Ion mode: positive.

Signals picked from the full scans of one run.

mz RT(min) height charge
181.976 2.27 3.0e0 -
141.959 2.27 4.3e1 -
323.081 2.27 1.1e1 -
112.018 2.27 7.1e0 -
333.176 2.27 6.1e0 -
179.070 2.29 4.1e0 -
113.966 2.30 4.2e1 -
538.130 2.31 4.2e1 -
110.017 2.31 9.1e0 -
388.215 2.33 1.5e1 -
125.966 2.33 4.1e0 -
158.010 2.33 1.6e1 -
140.956 2.34 5.2e0 -
331.216 2.35 5.1e0 -
126.974 2.35 4.1e0 -
186.960 2.36 3.2e1 -
374.108 2.36 2.5e1 -
145.938 2.36 1.6e1 -
236.943 2.36 7.1e0 -
259.886 2.36 4.1e0 -
114.975 2.37 2.1e1 -
111.977 2.37 1.6e1 -
112.958 2.37 1.1e1 -
115.970 2.37 8.1e0 -
117.965 2.37 5.1e0 -
238.932 2.38 6.1e0 -
158.005 2.39 2.0e1 -
102.095 2.39 4.1e0 -
275.899 2.40 8.1e0 -
130.049 2.40 5.1e0 -
110.968 2.40 3.0e0 -
171.990 2.41 7.1e0 -
114.969 2.44 1.3e1 -
215.141 2.44 1.3e1 -
127.029 2.44 3.0e0 -
178.999 2.44 2.6e0 -
114.073 2.44 5.1e0 -
208.944 2.44 4.5e0 -
143.961 2.45 1.0e1 -
159.964 2.45 8.2e0 -
